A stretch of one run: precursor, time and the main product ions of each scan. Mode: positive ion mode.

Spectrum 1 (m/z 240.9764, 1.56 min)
No.;m/e;relative abundance [%]
1;54.932;5
2;123.085;7
3;124.034;5
4;130.085;7
5;131.976;7
6;137.064;8
7;149.055;6
8;157.080;8
9;158.959;6
10;162.972;100
11;164.968;5
12;176.932;6
13;178.968;6
14;179.962;6
15;180.983;31
16;181.991;7
17;182.986;8
18;186.013;7
19;188.046;5
20;210.989;7
21;224.077;6
22;224.109;11
23;224.137;5
24;225.123;7
25;239.089;8
26;239.249;6

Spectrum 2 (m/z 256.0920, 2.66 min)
No.;m/e;relative abundance [%]
1;113.026;6
2;119.084;6
3;128.058;6
4;134.956;11
5;135.118;6
6;138.037;7
7;152.051;33
8;153.058;6
9;154.067;6
10;162.069;7
11;178.944;19
12;179.073;10
13;182.068;13
14;192.080;6
15;197.975;8
16;199.026;6
17;220.077;47
18;221.082;6
19;222.056;13
20;224.139;7
21;227.053;7
22;237.118;6
23;238.089;100
24;238.121;10
25;239.094;34
26;239.134;7
27;240.083;15
28;254.118;13

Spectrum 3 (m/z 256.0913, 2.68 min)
No.;m/e;relative abundance [%]
1;94.059;7
2;95.051;6
3;111.022;6
4;114.044;8
5;123.938;6
6;130.971;6
7;135.114;6
8;137.026;11
9;148.045;7
10;152.052;22
11;153.059;17
12;154.066;21
13;158.958;10
14;166.068;12
15;177.034;6
16;178.946;10
17;182.089;6
18;183.904;7
19;192.108;9
20;193.085;7
21;197.980;6
22;220.080;47
23;222.062;6
24;238.089;100
25;239.093;29
26;240.083;10
27;240.105;16
28;254.114;10

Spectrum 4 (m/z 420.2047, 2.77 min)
No.;m/e;relative abundance [%]
1;97.017;22
2;99.028;33
3;113.042;22
4;120.085;24
5;131.084;29
6;140.049;38
7;145.063;23
8;163.074;25
9;166.068;55
10;167.069;23
11;170.040;24
12;171.116;23
13;179.075;23
14;191.105;23
15;210.096;36
16;222.095;51
17;227.107;22
18;258.193;28
19;276.153;25
20;354.190;36
21;372.196;36
22;372.267;22
23;374.178;27
24;388.225;31
25;403.212;25
26;404.196;69
27;404.225;26
28;406.241;100

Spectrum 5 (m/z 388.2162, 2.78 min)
No.;m/e;relative abundance [%]
1;103.083;15
2;108.090;15
3;136.975;15
4;152.054;37
5;153.060;21
6;155.082;15
7;167.081;28
8;177.061;25
9;178.068;43
10;179.077;22
11;183.122;17
12;185.085;16
13;185.147;14
14;194.116;14
15;204.084;41
16;204.116;14
17;216.080;15
18;219.105;24
19;226.178;18
20;270.064;14
21;308.975;17
22;329.127;15
23;337.165;15
24;345.044;14
25;370.109;29
26;370.219;100
27;371.224;22
28;372.225;20

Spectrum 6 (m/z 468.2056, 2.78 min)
No.;m/e;relative abundance [%]
1;135.081;40
2;136.077;24
3;145.087;24
4;152.051;23
5;154.066;51
6;166.034;25
7;178.063;26
8;204.085;28
9;208.077;37
10;210.147;27
11;220.077;35
12;238.110;29
13;280.094;24
14;293.942;27
15;297.164;35
16;340.179;23
17;353.909;24
18;354.224;23
19;357.172;24
20;371.170;23
21;388.229;100
22;389.183;25
23;390.218;25
24;420.192;46
25;434.172;27
26;446.267;25
27;454.226;27
28;466.217;26

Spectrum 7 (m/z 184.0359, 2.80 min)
No.;m/e;relative abundance [%]
1;58.998;3
2;94.064;3
3;97.011;5
4;97.968;7
5;104.049;5
6;110.010;3
7;111.028;9
8;113.060;3
9;115.051;3
10;123.012;5
11;127.998;3
12;128.970;3
13;129.047;3
14;132.998;3
15;137.056;7
16;138.037;17
17;139.039;5
18;140.033;7
19;140.118;3
20;141.956;3
21;159.008;3
22;159.083;3
23;160.890;4
24;165.811;3
25;166.032;100
26;167.036;8
27;168.047;9
28;169.054;3

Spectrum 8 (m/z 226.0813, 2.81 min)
No.;m/e;relative abundance [%]
1;71.895;6
2;80.036;5
3;140.146;6
4;152.053;12
5;153.063;17
6;154.068;26
7;155.075;6
8;158.960;5
9;159.960;5
10;163.152;6
11;164.063;6
12;165.060;13
13;177.071;6
14;180.045;12
15;180.085;14
16;181.049;5
17;183.947;5
18;195.844;6
19;196.080;10
20;201.077;5
21;204.057;6
22;207.072;6
23;207.147;5
24;208.081;100
25;209.083;11
26;210.061;6
27;210.094;12
28;215.027;5

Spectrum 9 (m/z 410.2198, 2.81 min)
No.;m/e;relative abundance [%]
1;121.109;10
2;127.058;10
3;153.062;10
4;161.094;14
5;197.018;10
6;212.097;11
7;225.111;14
8;237.064;10
9;264.139;10
10;290.177;10
11;307.126;10
12;326.181;9
13;328.161;12
14;342.182;10
15;357.208;11
16;361.205;11
17;374.176;12
18;374.218;18
19;390.211;39
20;390.244;25
21;391.210;11
22;392.225;100
23;393.227;15
24;394.226;17
25;395.222;9
26;407.192;13
27;407.242;14
28;408.219;52

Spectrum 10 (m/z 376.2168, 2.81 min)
No.;m/e;relative abundance [%]
1;91.059;6
2;109.104;6
3;121.097;5
4;142.078;5
5;152.054;11
6;157.119;8
7;158.093;5
8;167.082;6
9;172.034;6
10;176.053;9
11;178.070;8
12;208.064;6
13;216.085;7
14;226.088;8
15;241.098;5
16;254.094;5
17;272.145;5
18;296.126;6
19;299.095;9
20;331.986;6
21;342.195;8
22;356.185;5
23;357.202;9
24;358.221;9
25;360.198;17
26;361.203;8
27;374.122;15
28;374.214;100

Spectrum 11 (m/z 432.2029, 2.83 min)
No.;m/e;relative abundance [%]
1;127.074;51
2;135.083;47
3;166.037;44
4;182.070;45
5;200.062;50
6;217.019;54
7;229.087;62
8;241.058;48
9;255.056;44
10;258.970;59
11;274.124;50
12;274.154;48
13;291.127;45
14;318.148;100
15;328.077;53
16;332.134;45
17;349.159;59
18;350.158;47
19;370.108;51
20;384.151;82
21;386.179;82
22;393.174;56
23;411.223;54
24;412.159;48
25;414.205;53
26;416.187;70
27;423.651;50
28;430.192;76

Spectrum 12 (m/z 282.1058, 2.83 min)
No.;m/e;relative abundance [%]
1;111.040;12
2;133.103;11
3;137.054;11
4;139.051;13
5;144.055;11
6;152.051;67
7;153.054;24
8;154.067;18
9;155.008;12
10;162.071;14
11;179.105;13
12;185.101;12
13;206.027;18
14;220.079;15
15;222.028;11
16;230.870;12
17;236.108;18
18;237.079;12
19;237.113;14
20;238.084;18
21;246.093;17
22;253.140;11
23;262.094;19
24;264.103;100
25;265.109;15
26;275.167;11
27;280.101;20
28;280.161;11

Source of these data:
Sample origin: Cyanobacteria
Acquired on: maXis
Preparation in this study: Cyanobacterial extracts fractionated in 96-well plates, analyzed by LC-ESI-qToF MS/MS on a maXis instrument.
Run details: method: LC-ESI-qToF MS/MS, maXis
Title: Cyanobacteria
Accession: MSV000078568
